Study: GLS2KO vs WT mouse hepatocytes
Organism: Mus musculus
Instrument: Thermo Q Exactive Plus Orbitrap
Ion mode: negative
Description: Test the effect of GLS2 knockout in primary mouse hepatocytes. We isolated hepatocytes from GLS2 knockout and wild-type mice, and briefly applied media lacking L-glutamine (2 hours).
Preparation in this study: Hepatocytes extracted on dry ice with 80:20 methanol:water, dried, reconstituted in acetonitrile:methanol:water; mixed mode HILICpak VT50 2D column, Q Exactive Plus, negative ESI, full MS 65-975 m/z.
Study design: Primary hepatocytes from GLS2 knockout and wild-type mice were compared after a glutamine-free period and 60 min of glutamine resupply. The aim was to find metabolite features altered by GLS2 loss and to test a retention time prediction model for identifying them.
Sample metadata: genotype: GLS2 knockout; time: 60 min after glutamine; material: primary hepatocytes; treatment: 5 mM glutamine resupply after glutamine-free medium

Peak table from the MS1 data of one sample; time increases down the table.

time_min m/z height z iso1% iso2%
6.25 91.0037 3.0e5 - - -
6.25 68.0142 2.6e5 - - -
6.26 182.9886 5.1e5 - - -
6.26 65.0145 4.5e5 - - -
6.32 92.0254 2.2e6 - - -
6.39 380.7145 2.0e6 - - -
6.41 194.8925 3.2e5 - - -
6.42 126.7587 3.4e5 - - -
6.44 292.7733 1.7e6 - - -
6.44 264.8172 2.6e5 - - -
6.48 321.0531 1.4e6 1 7 6
6.48 371.9332 6.7e5 1 6 -
6.48 114.9363 3.1e5 - - -
6.49 237.0914 2.9e7 1 8 5
6.49 124.0074 1.7e7 1 0 4
6.49 362.1065 1.5e6 1 8 -
6.49 475.1905 6.0e5 1 13 -
6.49 400.0625 3.4e5 - - -
6.49 125.0108 3.3e5 - - -
6.51 305.0790 4.5e6 1 8 4
6.51 276.7993 3.3e6 - - -
6.51 191.9949 1.9e6 - - -
6.51 373.0666 8.8e5 - - -
6.51 386.9861 8.5e5 1 7 -
6.51 384.0884 7.6e5 1 7 9
6.51 497.1721 6.7e5 1 15 -
6.51 273.9016 5.4e5 - - -
6.51 271.0039 2.7e5 - - -
6.52 327.9066 8.5e5 - - -
6.52 363.0377 4.0e5 - - -
6.52 113.1082 3.8e5 - - -
6.52 184.8636 3.6e5 - - -
6.52 112.8626 3.1e5 - - -
6.54 98.9490 1.0e7 - - -
6.54 100.9461 3.3e6 - - -
6.54 181.9660 2.1e6 - - -
6.54 160.0615 6.4e5 1 7 -
6.54 183.9631 5.7e5 - - -
6.55 126.9050 9.5e7 - - -
6.55 295.0501 4.8e6 1 8 37
6.55 353.0089 1.2e6 1 9 57
6.55 144.0301 1.1e6 - - -
6.55 126.0197 7.2e5 - - -
6.55 410.9676 6.2e5 1 9 102
6.55 470.9230 3.8e5 1 11 50
6.55 119.0350 3.3e5 - - -
6.55 468.9262 3.3e5 - - -
6.55 239.9246 3.2e5 - - -
6.55 528.8810 2.9e5 - - -
6.59 116.0353 1.5e6 1 4 -
6.63 92.9280 5.8e7 - - -
6.63 96.9220 6.4e6 - - -
6.63 266.8038 6.0e6 - - -
6.63 119.9760 4.1e6 - - -
6.63 212.8394 1.9e6 - - -
6.63 272.7949 1.9e6 - - -
6.63 122.9758 1.3e6 - - -
6.63 214.8365 3.6e5 - - -
6.65 94.9250 3.9e7 - - -
6.65 70.9461 6.2e6 - - -
6.65 270.7978 6.0e6 - - -
6.65 152.8836 5.9e6 - - -
6.65 150.8866 5.7e6 - - -
6.65 72.9431 5.0e6 - - -
6.65 210.8423 4.2e6 - - -
6.65 208.8453 3.1e6 - - -
6.65 154.8807 2.0e6 - - -
6.65 74.9401 9.6e5 - - -
6.65 80.9749 8.3e5 - - -
6.65 127.0509 6.9e5 - - -
6.65 126.7586 6.8e5 - - -
6.65 82.9719 3.9e5 - - -
6.68 268.8008 9.1e6 - - -
6.68 326.7598 3.5e6 - - -
6.68 384.7186 1.8e6 - - -
6.68 324.7628 1.7e6 - - -
6.68 442.6772 1.4e6 - - -
6.68 502.6324 1.4e6 - - -
6.68 330.7539 1.1e6 - - -
6.68 500.6354 9.9e5 1 11 -
6.68 620.5494 8.6e5 - - -
6.68 388.7127 8.5e5 - - -
6.68 618.5524 7.8e5 1 42 -
6.68 382.7216 7.2e5 - - -
6.68 332.7509 3.0e5 - - -
6.68 590.5700 3.0e5 - - -
6.68 674.5154 2.9e5 - - -
6.68 648.5300 2.9e5 - - -
6.68 390.7097 2.7e5 - - -
6.69 498.6384 3.4e5 - - -
6.75 92.8367 3.0e5 - - -
6.76 504.6294 1.1e6 - - -
6.76 676.5125 6.6e5 1 36 109
6.76 558.5953 6.4e5 1 12 -
6.76 440.6801 5.3e5 - - -
6.76 736.4672 4.7e5 - - -
6.76 448.6683 4.2e5 - - -
6.76 274.7920 2.7e5 - - -
6.78 328.7569 2.9e6 - - -
6.78 288.7784 2.2e6 - - -
6.78 444.6742 1.6e6 - - -
6.78 446.6713 1.1e6 - - -
6.78 290.7754 6.3e5 - - -
6.78 622.5465 5.5e5 - - -
6.78 794.4271 5.2e5 1 35 98
6.78 117.0193 5.0e5 - - -
6.78 564.5864 5.0e5 - - -
6.78 506.6266 4.7e5 - - -
6.78 680.5065 4.3e5 1 25 47
6.78 196.8427 4.2e5 - - -
6.78 792.4301 4.0e5 1 29 -
6.78 616.5554 3.9e5 - - -
6.78 738.4640 3.6e5 - - -
6.78 734.4702 3.3e5 1 68 -
6.78 589.5714 2.7e5 - - -
6.79 386.7157 1.9e6 - - -
6.79 560.5923 1.1e6 1 9 93
6.79 127.0511 6.0e5 - - -
6.79 126.7586 5.5e5 - - -
6.79 93.0195 3.9e5 - - -
6.79 92.8363 3.5e5 - - -
6.79 198.8398 3.0e5 - - -
6.79 95.0195 2.6e5 - - -
6.82 96.9697 6.4e5 - - -
6.83 144.0666 3.8e5 - - -
6.90 102.9568 2.0e7 1 0 33
6.90 75.0087 3.1e6 1 2 -
6.90 278.8297 1.3e6 - - -
6.90 276.8327 1.1e6 - - -
6.90 218.8741 8.5e5 - - -
6.90 220.8711 7.2e5 - - -
6.90 280.8268 6.2e5 - - -
6.90 336.7886 3.7e5 - - -
6.96 85.0044 3.0e6 - - -
6.96 160.9154 4.7e5 - - -
6.97 170.9443 1.2e6 - - -
6.97 83.0251 1.1e6 - - -
6.97 162.8817 4.1e5 - - -
6.97 172.9413 3.8e5 - - -
6.97 346.8174 3.6e5 - - -
6.97 162.9125 3.5e5 - - -
6.97 344.8204 3.0e5 - - -
6.97 113.1083 2.8e5 - - -
6.99 286.8615 1.5e6 - - -
6.99 288.8585 1.3e6 - - -
6.99 290.8556 3.8e5 - - -
6.99 414.8050 3.1e5 - - -
7.00 296.8904 2.1e6 1 3 59
7.00 228.9028 1.6e6 1 2 60
7.00 327.9066 1.4e6 1 5 -
7.00 354.8492 5.6e5 - - -
7.00 356.8463 5.2e5 - - -
7.00 424.8338 4.2e5 - - -
7.00 341.9224 4.1e5 - - -
7.00 422.8366 4.0e5 - - -
7.00 492.8207 2.9e5 - - -
7.04 490.8238 2.7e5 - - -
7.06 364.8782 8.7e5 1 4 58
7.10 306.9192 3.9e6 1 4 32
7.10 238.9317 3.6e6 1 3 31
7.10 374.9070 2.4e6 1 4 28
7.10 432.8656 7.8e5 1 5 58
7.10 69.0094 7.3e5 - - -
7.10 500.8525 6.5e5 - - -
7.10 112.8626 5.0e5 - - -
7.10 113.1081 4.6e5 - - -
7.10 568.8411 4.5e5 1 8 74
7.10 636.8297 4.1e5 1 10 58
7.10 502.8494 3.6e5 1 9 12
7.10 65.0144 3.6e5 - - -
7.10 704.8184 2.9e5 - - -
7.12 112.8635 3.5e5 - - -
7.13 442.8943 1.7e6 1 7 30
7.13 510.8812 1.2e6 1 8 30
7.13 113.1086 6.1e5 - - -
7.13 114.9898 5.9e5 - - -
7.17 75.0087 1.1e6 - - -
7.17 112.8629 3.9e5 - - -
7.24 112.9856 7.8e7 1 2 1
7.24 248.9604 1.4e7 1 4 1
7.24 316.9481 1.1e7 1 5 2
7.24 384.9357 6.9e6 1 5 2
7.24 180.9731 6.7e6 1 3 1
7.26 452.9230 5.7e6 1 7 2
7.26 520.9099 3.8e6 1 7 2
7.26 588.8984 2.8e6 1 7 3
7.26 656.8870 1.4e6 1 10 4
7.26 724.8756 1.0e6 1 10 -
7.26 578.8698 8.2e5 - - -
7.26 646.8584 6.6e5 1 11 23
7.26 714.8470 4.8e5 1 15 24
7.26 782.8358 3.5e5 - - -
7.26 860.8531 3.1e5 - - -
7.33 113.1083 7.7e5 - - -
7.39 128.0353 2.0e6 1 5 -
7.39 196.0228 6.5e5 1 6 -
7.46 792.8643 5.8e5 - - -
7.49 112.8628 6.0e5 - - -
7.55 113.1085 5.0e5 - - -
7.63 113.1082 5.2e5 - - -
7.75 113.1084 4.8e5 - - -
7.98 112.8627 5.0e5 - - -
7.98 91.0037 3.2e5 - - -
7.98 126.7587 3.0e5 - - -
8.01 113.1087 3.4e5 - - -
8.06 113.1082 3.7e5 - - -
8.07 65.0145 4.7e5 - - -
8.15 187.0724 1.9e6 1 6 1
8.15 255.0597 5.3e5 1 8 -
8.15 112.8629 4.3e5 - - -
8.15 126.7588 3.4e5 - - -
8.15 113.1080 3.0e5 - - -
8.16 68.0142 2.6e5 - - -
8.38 126.7586 3.0e5 - - -
8.49 327.9067 8.3e5 - - -
8.49 127.0515 3.2e5 - - -
8.51 126.7591 3.1e5 - - -
8.51 102.0561 2.7e5 - - -
8.62 102.9569 3.5e5 - - -
8.62 102.0561 2.8e5 - - -
8.64 106.0411 3.4e5 - - -
8.68 371.9332 1.1e6 1 6 -
8.70 172.0980 9.1e5 - - -
8.80 126.7588 4.6e5 - - -
8.81 276.7993 3.9e6 - - -
8.81 194.8925 1.7e6 1 1 -
8.81 195.0511 6.9e5 - - -
8.81 248.8433 3.6e5 - - -
8.81 102.0561 3.5e5 1 5 -
8.81 91.0037 3.3e5 - - -
8.86 417.0121 4.1e5 1 10 -
8.91 349.0245 7.7e5 1 8 -
8.96 281.0367 1.9e6 - - -
8.96 449.0883 4.0e5 - - -
8.96 109.0408 3.2e5 - - -
8.96 243.0598 2.6e5 - - -
9.07 68.0142 2.7e5 - - -
9.10 145.2405 7.2e5 - - -
9.17 102.0561 4.1e5 - - -
9.19 199.0725 3.4e5 - - -
9.20 68.0142 2.7e5 - - -
9.29 145.0618 1.4e8 1 0 1
9.29 126.9050 8.1e7 - - -
9.29 313.1131 1.3e7 1 10 1
9.29 213.0493 1.2e7 1 7 -
9.29 98.9491 1.2e7 - - -
9.29 146.0651 7.4e6 1 2 -
9.29 294.9562 4.0e6 - - -
9.29 100.9461 4.0e6 - - -
9.29 128.0353 3.5e6 1 5 2
9.29 85.0043 3.1e6 - - -
9.29 75.0088 2.2e6 - - -
9.29 92.0254 2.1e6 - - -
9.29 381.1008 1.6e6 1 11 -
9.29 481.1643 1.5e6 1 14 3
9.29 69.0094 9.4e5 - - -
9.29 291.1310 7.7e5 1 8 -
9.29 109.0408 6.4e5 - - -
9.29 549.1511 4.0e5 1 22 -
9.29 649.2177 3.8e5 1 18 -
9.29 106.0411 3.7e5 - - -
9.33 203.0206 1.9e6 1 4 28
9.33 145.2404 1.4e6 1 6 -
9.33 144.8829 1.0e6 1 5 -
9.33 126.7586 6.4e5 - - -
9.33 371.0722 3.8e5 1 9 27
9.39 145.2413 4.4e5 - - -
9.39 65.0145 3.8e5 - - -
9.43 85.0043 2.8e6 - - -
9.55 92.0254 2.1e6 - - -
9.55 182.9886 4.3e5 - - -
9.55 126.7586 4.1e5 - - -
9.71 194.8925 7.9e5 1 1 -
9.71 108.0204 4.2e5 1 5 -
9.71 65.0145 3.9e5 - - -
9.85 75.0087 2.6e6 - - -
9.88 127.0512 8.4e5 - - -
9.90 126.7587 3.9e5 - - -
9.94 85.0044 3.1e6 - - -
9.97 126.9050 6.2e7 - - -
10.09 126.7587 7.4e5 - - -
10.10 112.9857 6.6e6 - - -
10.10 85.0043 3.2e6 - - -
10.10 92.0254 2.1e6 - - -
10.10 127.0511 9.2e5 - - -
10.10 69.0094 8.9e5 - - -
10.10 83.0251 6.2e5 - - -
10.10 106.0411 3.8e5 - - -
10.10 68.0142 3.0e5 - - -
10.12 65.0145 4.3e5 - - -
10.16 126.7596 2.7e5 - - -
10.19 337.0445 9.2e5 1 9 2
10.19 127.0514 4.6e5 - - -
10.29 126.7586 6.5e5 - - -
10.31 127.0510 7.9e5 - - -
10.33 126.7591 4.3e5 - - -
10.38 126.9050 7.2e7 - - -
10.38 276.7993 1.0e7 - - -
10.38 98.9491 5.1e6 1 0 -
10.38 248.8433 1.4e6 - - -
10.38 250.8403 4.0e5 - - -
10.50 75.0087 3.2e6 - - -
10.57 214.0487 1.9e6 1 5 1
10.58 127.0512 6.1e5 - - -
10.60 126.7589 4.9e5 - - -
10.61 127.0508 5.5e5 - - -
10.63 126.7592 3.8e5 - - -
10.73 127.0511 5.5e5 - - -
10.81 126.7587 6.6e5 - - -
10.83 127.0511 7.9e5 - - -
10.84 83.0251 6.6e5 - - -
10.84 102.0561 5.9e5 - - -
10.87 327.9068 2.2e6 1 4 -
10.87 341.9227 6.4e5 1 4 -
10.87 184.8637 2.9e5 - - -
11.06 245.0431 5.9e5 1 8 -
11.06 127.0510 4.9e5 - - -
11.25 127.0512 6.4e5 - - -
11.37 127.0515 6.2e5 - - -
11.38 126.7588 5.6e5 - - -
11.41 127.0511 6.1e5 - - -
11.67 127.0512 4.4e5 - - -
11.69 91.0037 3.4e5 - - -
11.73 127.0509 6.6e5 - - -
11.80 114.9363 2.7e5 - - -
11.82 126.7586 7.0e5 - - -
11.82 91.0037 2.9e5 1 3 2
11.83 127.0517 4.4e5 - - -
11.87 75.0087 4.0e6 - - -
11.87 85.0044 3.2e6 - - -
11.87 126.7589 4.8e5 - - -
11.87 89.0245 3.2e5 - - -
11.89 98.9491 5.8e6 - - -
12.02 127.0509 7.5e5 - - -
12.06 126.9050 8.3e7 - - -
12.06 380.7145 3.9e6 - - -
12.13 127.0511 4.6e5 - - -
12.23 127.0518 3.0e5 - - -
12.40 127.0511 6.2e5 - - -
12.49 92.0254 2.1e6 - - -
12.49 126.7587 5.7e5 - - -
12.50 127.0516 5.1e5 - - -
12.50 106.0411 3.4e5 - - -
12.66 126.7588 7.0e5 - - -
12.69 126.7590 3.6e5 - - -
12.72 126.7586 2.9e5 - - -
12.79 75.0088 4.3e6 - - -
12.79 103.0401 7.5e5 - - -
12.79 91.0037 3.2e5 - - -
12.79 68.0142 3.1e5 - - -
12.87 360.0719 4.1e5 - - -
12.88 126.7587 5.2e5 - - -
12.98 127.0511 8.2e5 - - -
12.98 126.7585 3.7e5 - - -
12.98 68.0142 2.8e5 - - -
13.05 126.7586 3.6e5 - - -
13.19 126.7586 6.7e5 - - -
13.24 174.0772 1.5e6 - - -
13.24 343.9772 3.6e5 1 7 -
13.24 91.0037 3.2e5 1 3 -
13.50 127.0510 8.9e5 - - -
13.50 126.7589 5.2e5 - - -
13.51 98.9491 7.5e6 - - -
13.51 100.9461 2.5e6 1 0 -
13.52 126.7586 7.8e5 - - -
13.55 75.0087 4.6e6 - - -
13.58 145.0618 6.8e5 - - -
13.58 126.7589 5.2e5 - - -
13.66 83.0251 5.9e5 - - -
13.70 126.7587 5.9e5 - - -
13.71 91.0037 2.7e5 - - -
13.79 69.0094 8.5e5 1 3 -
13.79 126.7588 6.5e5 - - -
13.79 91.0037 3.2e5 - - -
13.80 75.0087 4.2e6 - - -
13.80 127.0519 3.6e5 - - -
13.80 101.0244 2.8e5 - - -
13.83 127.0515 3.1e5 - - -
13.92 126.7596 2.7e5 - - -
13.93 127.0509 7.3e5 - - -
13.93 126.7588 6.1e5 - - -
13.99 126.7586 5.2e5 - - -
14.02 106.0411 3.0e5 - - -
14.11 75.0087 4.3e6 - - -
14.11 92.0254 1.8e6 - - -
14.20 126.7584 2.7e5 - - -
14.23 91.0037 2.7e5 - - -
14.27 127.0510 8.2e5 - - -
14.27 126.7586 6.4e5 - - -
14.28 65.0145 3.5e5 - - -
14.34 91.0037 2.7e5 - - -
14.36 98.9491 7.4e6 - - -
14.36 100.9461 2.3e6 - - -
14.42 126.7591 3.7e5 - - -
14.42 127.0510 3.5e5 - - -
14.42 91.0037 2.7e5 - - -
14.49 126.7587 2.8e5 - - -
14.50 270.8122 5.3e5 - - -
14.52 126.7590 4.6e5 - - -
14.52 127.0509 4.3e5 - - -
